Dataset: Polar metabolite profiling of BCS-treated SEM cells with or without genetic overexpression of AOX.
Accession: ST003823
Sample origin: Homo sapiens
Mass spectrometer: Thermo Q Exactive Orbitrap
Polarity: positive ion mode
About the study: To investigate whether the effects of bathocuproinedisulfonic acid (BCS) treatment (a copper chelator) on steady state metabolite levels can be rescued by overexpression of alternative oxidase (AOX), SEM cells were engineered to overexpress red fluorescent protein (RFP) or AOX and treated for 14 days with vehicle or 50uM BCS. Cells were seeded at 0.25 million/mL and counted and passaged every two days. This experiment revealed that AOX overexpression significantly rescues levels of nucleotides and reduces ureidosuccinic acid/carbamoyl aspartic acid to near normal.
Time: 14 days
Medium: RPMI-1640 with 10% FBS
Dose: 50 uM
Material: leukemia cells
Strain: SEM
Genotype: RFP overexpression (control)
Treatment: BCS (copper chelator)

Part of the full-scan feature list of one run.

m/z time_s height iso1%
428.019 329 5.9e4 -
354.012 329 5.6e4 -
227.127 329 3.4e4 -
414.041 331 3.4e5 -
413.958 331 2.0e5 -
380.962 332 1.5e5 -
144.102 332 9.3e4 -
392.982 332 6.0e4 -
90.218 332 4.5e4 -
89.996 333 4.6e5 -
792.943 333 4.6e4 -
611.178 333 4.3e4 -
177.148 333 3.8e4 -
315.174 333 3.8e4 -
83.085 333 3.6e4 -
89.995 335 1.6e5 -
103.750 335 5.3e4 -
382.014 335 5.1e4 -
240.152 335 4.3e4 -
347.981 335 4.0e4 -
200.037 335 3.9e4 -
252.050 335 3.6e4 -
128.045 336 1.9e5 -
382.999 336 1.8e5 -
198.087 336 1.7e5 -
91.053 336 8.1e4 -
302.988 336 4.7e4 -
279.179 336 3.4e4 -
309.125 338 3.6e5 14
403.003 338 2.5e5 -
398.974 338 2.3e5 -
155.056 338 2.0e5 -
160.042 338 1.6e5 -
171.076 338 9.2e4 -
320.998 338 6.7e4 -
332.998 338 5.0e4 -
758.211 338 4.7e4 -
528.073 339 4.8e5 30
146.980 339 3.7e5 -
535.090 339 2.8e5 -
141.066 339 1.8e5 -
346.977 339 1.3e5 -
345.085 339 1.1e5 -
103.955 339 6.4e4 -
581.007 339 6.1e4 -
81.044 339 5.5e4 -
108.044 339 4.5e4 -
431.091 339 4.2e4 -
215.138 339 4.0e4 -
350.001 341 2.4e5 -
153.042 341 2.4e5 -
348.993 341 2.3e5 -
672.826 341 1.7e5 -
415.095 341 9.7e4 -
188.091 341 7.5e4 -
140.016 341 7.4e4 -
162.112 341 6.0e4 -
182.048 341 5.1e4 -
271.037 341 4.5e4 -
136.105 341 4.4e4 -
310.221 341 3.8e4 -
352.017 342 4.6e5 13
631.797 342 2.9e5 -
301.047 342 1.8e5 -
150.000 342 1.2e5 -
745.866 342 1.1e5 -
127.056 342 1.1e5 -
353.004 342 1.0e5 -
363.026 342 9.7e4 -
122.005 342 8.0e4 -
752.877 342 7.5e4 -
280.161 342 6.1e4 -
388.252 342 5.0e4 -
170.081 342 4.8e4 -
88.050 342 4.8e4 -
169.019 342 4.8e4 -
294.154 342 4.7e4 -
98.984 342 4.4e4 -
132.142 342 4.4e4 -
111.091 342 4.3e4 -
132.096 344 1.9e5 -
201.052 344 1.0e5 -
192.065 344 1.0e5 -
691.988 344 9.0e4 -
344.226 344 7.2e4 -
134.108 344 6.2e4 -
94.065 344 5.8e4 -
124.021 344 5.6e4 -
406.013 344 5.6e4 -
197.044 344 5.1e4 -
496.937 344 4.9e4 -
336.325 344 4.8e4 -
403.303 344 4.6e4 -
212.084 344 4.5e4 -
531.407 344 4.3e4 -
211.132 344 4.2e4 -
368.423 344 3.7e4 -
215.055 345 3.6e5 -
209.092 345 3.4e5 -
289.136 345 1.7e5 -
132.106 345 1.3e5 -
227.183 345 1.1e5 -
285.093 345 1.0e5 -
123.100 345 8.5e4 -
115.061 345 7.3e4 -
502.242 345 7.1e4 -
830.898 345 6.7e4 -
133.107 345 6.5e4 -
141.091 345 6.4e4 -
696.944 345 6.3e4 -
232.081 345 5.9e4 -
332.146 345 5.5e4 -
810.593 345 5.3e4 -
277.199 345 5.1e4 -
813.677 345 4.5e4 -
285.205 345 4.4e4 -
327.076 345 4.2e4 -
197.117 345 3.8e4 -
130.061 347 5.0e5 -
760.575 347 1.9e5 42
532.438 347 1.3e5 42
214.180 347 1.1e5 -
186.076 347 9.8e4 -
786.592 347 8.6e4 -
136.075 347 8.1e4 -
143.056 347 7.0e4 -
85.039 347 6.7e4 -
346.147 347 6.4e4 -
746.563 347 6.1e4 -
253.179 347 5.7e4 -
618.969 347 5.4e4 -
175.148 347 4.4e4 -
244.190 348 3.6e5 -
126.053 348 3.2e5 -
788.608 348 1.9e5 46
460.202 348 1.5e5 28
680.472 348 1.4e5 -
450.931 348 1.1e5 -
313.174 348 7.8e4 -
358.366 348 7.7e4 -
193.133 348 7.3e4 -
147.087 348 6.9e4 -
298.113 348 5.8e4 -
76.075 348 5.6e4 -
383.215 348 5.3e4 -
203.062 348 5.3e4 -
703.567 348 5.2e4 -
294.115 348 5.1e4 -
202.143 348 4.5e4 -
732.547 348 4.1e4 -
227.102 348 4.0e4 -
396.197 348 3.6e4 -
128.058 350 4.1e5 -
836.904 350 2.2e5 -
127.057 350 2.0e5 -
663.449 350 1.9e5 -
256.175 350 9.7e4 -
400.241 350 7.2e4 -
87.104 350 6.3e4 -
156.138 350 5.9e4 -
852.879 350 5.6e4 -
132.064 350 5.6e4 -
127.099 350 5.3e4 -
506.255 350 4.6e4 -
165.113 350 4.5e4 -
838.902 350 4.4e4 -
130.122 350 4.4e4 -
402.964 350 4.4e4 -
250.987 351 2.5e5 -
83.060 351 2.3e5 -
647.454 351 1.1e5 56
404.980 351 1.0e5 -
116.045 351 8.3e4 -
118.121 351 7.4e4 -
337.012 351 6.1e4 -
174.112 351 4.9e4 -
365.205 351 4.8e4 -
253.154 351 4.7e4 -
285.101 351 4.6e4 -
246.133 351 4.4e4 -
270.315 351 4.4e4 -
169.122 351 4.2e4 -
242.174 351 4.1e4 -
216.195 351 3.8e4 -
267.084 351 3.7e4 -
280.135 353 2.6e5 -
630.043 353 2.4e5 -
207.061 353 1.9e5 -
172.133 353 1.7e5 -
229.198 353 1.3e5 -
544.032 353 6.9e4 -
208.169 353 6.5e4 -
287.086 353 5.8e4 -
412.107 353 5.2e4 -
202.034 353 4.7e4 -
391.001 353 4.3e4 -
85.028 353 4.2e4 -
128.034 353 4.2e4 -
233.174 353 4.0e4 -
180.101 353 3.9e4 -
263.075 354 4.4e5 -
206.065 354 4.2e5 -
247.166 354 3.2e5 -
189.050 354 2.5e5 -
130.086 354 2.2e5 -
188.055 354 1.4e5 -
123.013 354 7.4e4 -
304.247 354 4.6e4 -
476.304 354 4.2e4 -
284.098 356 5.2e5 -
229.042 356 2.0e5 -
172.116 356 2.0e5 -
442.097 356 1.8e5 -
293.040 356 1.8e5 -
245.065 356 1.7e5 -
106.086 356 1.5e5 -
166.071 356 1.4e5 -
219.056 356 9.1e4 -
118.050 356 8.7e4 -
388.985 356 8.3e4 -
372.990 356 7.4e4 -
151.008 356 7.3e4 -
157.013 356 5.7e4 -
283.189 356 5.0e4 -
343.293 356 5.0e4 -
252.049 356 4.9e4 -
101.071 356 4.5e4 -
230.174 356 4.3e4 -
247.042 357 2.7e5 -
732.997 357 1.6e5 39
461.357 357 1.2e5 -
146.044 357 1.1e5 -
242.086 357 1.1e5 -
338.017 357 8.4e4 -
182.190 357 7.1e4 -
631.046 357 6.3e4 -
276.195 357 5.2e4 -
344.205 357 5.2e4 -
172.169 357 4.8e4 -
782.952 357 4.5e4 -
326.252 357 4.3e4 -
515.411 357 4.3e4 -
75.055 357 3.8e4 -
127.072 358 5.3e5 -
214.090 358 2.8e5 -
139.111 358 1.1e5 -
189.039 358 1.1e5 -
395.997 358 1.0e5 -
124.039 358 8.3e4 -
248.169 358 6.3e4 -
112.075 358 5.9e4 -
123.040 358 5.8e4 -
126.091 358 4.6e4 -
384.293 358 4.4e4 -
294.205 358 4.3e4 -
134.117 360 2.1e5 -
261.155 360 1.3e5 -
391.042 360 1.2e5 -
200.164 360 9.6e4 -
345.171 360 8.9e4 -
154.072 360 8.7e4 -
215.066 360 8.7e4 -
249.184 360 6.2e4 -
275.030 360 5.0e4 -
150.112 360 4.6e4 -
224.076 361 4.2e5 -
176.139 361 3.0e5 -
162.076 361 2.5e5 -
187.180 361 1.7e5 -
338.154 361 1.6e5 -
119.083 361 1.4e5 -
392.061 361 1.1e5 -
168.089 361 7.8e4 -
207.123 361 7.6e4 -
431.000 361 6.8e4 -
198.112 361 6.7e4 -
198.185 361 6.4e4 -
98.984 361 5.4e4 -
83.085 361 5.4e4 -
137.096 361 5.2e4 -
392.010 361 5.0e4 -
153.066 361 4.6e4 -
297.241 361 4.5e4 -
147.080 361 4.4e4 -
410.071 363 5.0e5 -
428.081 363 3.0e5 -
296.130 363 2.9e5 23
415.027 363 2.5e5 -
366.064 363 1.4e5 -
156.029 363 1.3e5 -
384.075 363 1.2e5 -
409.075 363 1.2e5 -
231.097 363 1.2e5 -
295.210 363 8.5e4 -
115.050 363 8.1e4 -
837.906 363 8.0e4 -
514.045 363 7.0e4 -
354.335 363 6.2e4 -
283.174 363 5.6e4 -
230.139 363 5.6e4 -
506.255 363 5.5e4 -
320.076 363 5.4e4 -
388.046 363 5.3e4 -
159.157 363 5.1e4 -
211.096 363 4.8e4 -
96.044 363 4.8e4 -
164.066 363 4.6e4 -
272.185 363 4.5e4 -
210.060 364 4.0e5 -
133.099 364 1.6e5 -
138.122 364 1.6e5 -
157.170 364 1.4e5 -
268.172 364 1.1e5 -
517.419 364 1.0e5 -
274.273 364 9.0e4 -
180.145 364 9.0e4 -
290.268 364 8.5e4 -
310.109 364 7.2e4 -
328.108 364 7.1e4 -
537.165 364 5.8e4 -
73.065 364 5.6e4 -
156.138 364 4.7e4 -
99.055 364 4.0e4 -
71.085 364 3.7e4 -
323.143 366 2.5e5 -
118.081 366 2.1e5 -
91.107 366 2.0e5 -
370.231 366 2.0e5 -
356.153 366 1.8e5 -
330.160 366 1.8e5 -
505.111 366 1.6e5 -
363.170 366 1.4e5 -
194.084 366 1.3e5 -
74.086 366 1.2e5 -
185.128 366 1.1e5 -
524.140 366 9.7e4 -
341.153 366 9.1e4 -
377.248 366 9.1e4 -
512.127 366 8.9e4 -
414.030 366 7.5e4 -
400.252 366 7.0e4 -
394.168 366 6.5e4 -
137.112 366 6.1e4 -
281.139 366 5.7e4 -
437.009 366 5.0e4 -
531.406 366 4.6e4 -
221.138 366 4.1e4 -
746.564 366 4.0e4 -
144.138 367 1.4e5 -
173.128 367 9.8e4 -
389.030 367 7.8e4 -
339.138 367 7.5e4 -
198.148 367 7.5e4 -
519.001 367 7.4e4 -
250.999 367 6.9e4 -
155.054 367 6.8e4 -
245.193 367 6.0e4 -
180.102 367 5.4e4 -
207.159 367 5.2e4 -
152.106 367 4.0e4 -
433.037 369 1.5e5 -
118.081 369 1.5e5 -
90.066 369 1.4e5 -
132.109 369 1.1e5 -
185.164 369 1.0e5 -
193.158 369 9.2e4 -
118.092 369 7.5e4 -
794.539 369 6.8e4 -
101.115 369 6.0e4 -
139.162 369 5.8e4 -
151.111 369 5.7e4 -
188.128 369 5.4e4 -
270.115 369 5.3e4 -
256.227 369 5.3e4 -
214.099 369 5.1e4 -
524.437 369 4.9e4 -
227.138 369 4.2e4 -
143.045 369 4.2e4 -
295.056 369 4.0e4 -
170.117 370 1.1e5 -
237.195 370 6.7e4 -
228.122 370 6.7e4 -
72.044 370 5.2e4 -
261.242 370 4.8e4 -
169.122 370 4.7e4 -
444.042 370 4.3e4 -
87.044 370 3.8e4 -
414.043 372 6.0e4 -
758.211 372 5.6e4 -
253.154 372 4.7e4 -
611.178 372 4.7e4 -
461.205 372 4.3e4 -
158.081 372 3.6e4 -
203.081 373 1.0e5 -
293.195 373 5.8e4 -
343.293 373 5.0e4 -
124.022 373 5.0e4 -
482.403 373 4.0e4 -
336.325 375 5.0e4 -
230.174 375 4.3e4 -
